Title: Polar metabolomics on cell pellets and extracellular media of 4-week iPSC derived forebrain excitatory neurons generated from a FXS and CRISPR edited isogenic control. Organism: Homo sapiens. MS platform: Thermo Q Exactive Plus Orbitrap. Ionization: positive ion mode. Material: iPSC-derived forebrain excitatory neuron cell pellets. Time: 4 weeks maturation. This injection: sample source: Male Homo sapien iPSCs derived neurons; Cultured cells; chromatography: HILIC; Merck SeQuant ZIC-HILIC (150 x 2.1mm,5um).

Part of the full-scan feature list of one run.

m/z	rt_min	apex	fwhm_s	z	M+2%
74.097	11.05	8.0e6	12	-	-
74.097	11.17	8.3e6	9	-	-
100.113	11.17	1.1e6	86	-	-
111.092	11.27	2.2e6	25	-	-
189.160	11.27	1.5e6	15	1	-
83.061	11.27	8.3e5	97	-	-
74.097	11.29	7.9e6	17	-	-
171.149	11.29	3.8e6	32	-	-
90.092	11.29	1.0e6	71	-	-
116.071	11.32	2.2e6	7	-	-
87.092	11.49	9.7e5	20	-	-
88.076	11.51	5.8e6	10	-	-
116.071	11.51	4.3e6	25	1	-
133.097	11.51	2.9e6	19	1	-
115.087	11.51	8.4e5	23	1	-
171.149	11.59	3.7e6	9	-	-
74.097	11.61	7.5e6	7	-	-
111.092	11.71	2.1e6	17	-	-
72.081	11.71	2.1e6	29	-	-
87.092	11.88	1.1e6	23	-	-
74.061	11.90	7.6e5	6	-	-
111.092	11.93	2.0e6	12	-	-
128.954	11.93	7.6e5	58	-	-
116.071	12.00	2.0e6	41	-	-
88.076	12.02	6.3e6	42	-	-
139.018	12.07	7.6e5	196	-	-
137.071	12.14	1.7e8	22	1	-
138.068	12.14	1.3e6	14	1	-
94.066	12.14	7.9e5	20	-	-
118.087	12.14	7.7e5	39	-	-
128.954	12.21	8.7e5	22	-	-
137.075	12.21	8.4e5	19	-	-
74.097	12.26	9.0e6	16	-	-
100.113	12.29	1.2e6	17	-	-
171.149	12.36	4.3e6	100	-	-
96.081	12.36	7.9e5	30	-	-
156.077	12.38	3.3e6	12	-	-
74.097	12.41	8.9e6	4	-	-
84.081	12.41	1.6e6	7	-	-
246.181	12.43	4.0e6	17	1	-
130.159	12.43	1.7e6	33	-	-
367.135	12.43	1.3e6	10	1	-
74.097	12.46	1.0e7	29	-	-
88.076	12.46	6.8e6	10	-	-
322.077	12.46	5.6e6	12	1	2
113.108	12.46	4.6e6	270	-	-
344.059	12.46	3.4e6	12	1	2
115.123	12.46	1.6e6	70	-	-
87.092	12.46	1.3e6	35	-	-
90.092	12.46	1.1e6	62	-	-
138.074	12.48	2.5e6	9	-	-
96.081	12.50	7.7e5	179	-	-
147.113	12.53	9.7e6	19	1	-
130.086	12.53	6.1e6	19	1	-
156.077	12.53	3.0e6	9	-	-
84.081	12.53	2.5e6	16	1	-
111.092	12.53	2.2e6	17	-	-
153.133	12.53	7.7e5	17	-	-
116.071	12.58	1.5e6	6	-	-
88.076	12.60	6.2e6	12	-	-
130.159	12.65	1.6e6	22	-	-
72.081	12.67	2.2e6	48	-	-
100.113	12.67	1.2e6	33	-	-
111.092	12.72	2.1e6	22	-	-
123.056	12.89	2.5e6	251	-	-
116.071	12.89	1.6e6	16	-	-
74.097	12.99	8.0e6	7	-	-
175.119	13.04	3.5e7	25	1	-
88.076	13.04	6.0e6	13	-	-
181.139	13.04	4.7e6	25	-	-
123.056	13.04	2.5e6	15	-	-
130.159	13.09	1.6e6	10	-	-
116.071	13.09	1.6e6	23	-	-
100.113	13.16	1.2e6	22	-	-
130.159	13.25	1.4e6	9	-	-
74.097	13.33	8.1e6	7	-	-
88.076	13.33	6.0e6	13	-	-
130.159	13.35	1.5e6	34	-	-
114.092	13.42	1.3e6	29	-	-
74.097	13.50	8.8e6	6	-	-
116.071	13.50	1.5e6	13	-	-
171.149	13.52	3.9e6	15	-	-
74.097	13.62	8.9e6	22	-	-
74.097	13.76	9.0e6	7	-	-
88.076	13.79	6.3e6	25	-	-
171.149	13.79	4.0e6	16	-	-
88.076	13.86	5.9e6	4	-	-
111.092	14.03	1.9e6	16	-	-
171.149	14.06	4.0e6	15	-	-
100.113	14.10	1.2e6	52	-	-
74.097	14.27	9.8e6	25	-	-
111.092	14.27	2.1e6	29	-	-
100.113	14.27	1.3e6	33	-	-
171.149	14.35	4.0e6	16	-	-
88.076	14.47	6.0e6	10	-	-
74.097	14.73	9.4e6	32	-	-
171.149	14.73	4.0e6	10	-	-
74.097	14.81	9.3e6	6	-	-
111.092	14.86	2.0e6	19	-	-
100.113	14.86	1.2e6	29	-	-
